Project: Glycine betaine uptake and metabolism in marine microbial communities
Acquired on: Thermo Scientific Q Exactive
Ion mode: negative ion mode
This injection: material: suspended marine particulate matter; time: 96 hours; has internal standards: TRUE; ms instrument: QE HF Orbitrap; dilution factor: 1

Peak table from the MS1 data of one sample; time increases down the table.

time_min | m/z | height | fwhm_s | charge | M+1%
17.26 | 225.0892 | 1.1e5 | 16 | - | -
17.26 | 139.0502 | 1.1e5 | 7 | - | -
17.26 | 141.0003 | 8.2e4 | 6 | - | -
17.27 | 60.9667 | 7.0e5 | 4 | - | -
17.27 | 61.0166 | 3.5e5 | 4 | - | -
17.27 | 61.0268 | 3.1e5 | 15 | - | -
17.29 | 63.9995 | 1.5e5 | 15 | - | -
17.30 | 66.0085 | 7.7e5 | 4 | - | -
17.30 | 131.0353 | 7.6e5 | 4 | - | -
17.30 | 134.0350 | 7.3e5 | 11 | - | -
17.30 | 82.0286 | 6.2e5 | 27 | - | -
17.30 | 95.0239 | 6.1e5 | 4 | - | -
17.30 | 159.0668 | 5.4e5 | 10 | - | -
17.30 | 110.0348 | 5.2e5 | 4 | - | -
17.30 | 202.0731 | 3.7e5 | 10 | - | -
17.30 | 173.0462 | 3.2e5 | 23 | - | -
17.30 | 152.0456 | 2.6e5 | 10 | - | -
17.30 | 161.0460 | 2.3e5 | 24 | - | -
17.30 | 173.0825 | 2.3e5 | 28 | - | -
17.30 | 146.0351 | 2.1e5 | 9 | - | -
17.30 | 140.0456 | 1.7e5 | 34 | - | -
17.30 | 150.0299 | 1.7e5 | 21 | - | -
17.30 | 87.0188 | 1.4e5 | 13 | - | -
17.30 | 300.8947 | 1.2e5 | 7 | - | -
17.32 | 400.8688 | 9.9e4 | 10 | - | -
17.34 | 137.9396 | 1.3e5 | 36 | - | -
17.34 | 144.9746 | 9.4e4 | 12 | - | -
17.35 | 328.8792 | 1.9e5 | 26 | - | -
17.35 | 248.9220 | 1.2e5 | 18 | - | -
17.35 | 138.0187 | 1.1e5 | 14 | - | -
17.38 | 304.9206 | 1.5e5 | 98 | - | -
17.40 | 60.9571 | 2.5e5 | 10 | - | -
17.40 | 249.9702 | 1.2e5 | 17 | - | -
17.41 | 108.0192 | 4.2e5 | 7 | - | -
17.41 | 339.9042 | 1.2e5 | 8 | - | -
17.43 | 93.0082 | 3.3e5 | 23 | - | -
17.43 | 94.0286 | 1.6e5 | 11 | - | -
17.43 | 72.9919 | 1.1e5 | 5 | - | -
17.45 | 61.0270 | 2.7e5 | 14 | - | -
17.45 | 72.0079 | 1.4e5 | 19 | - | -
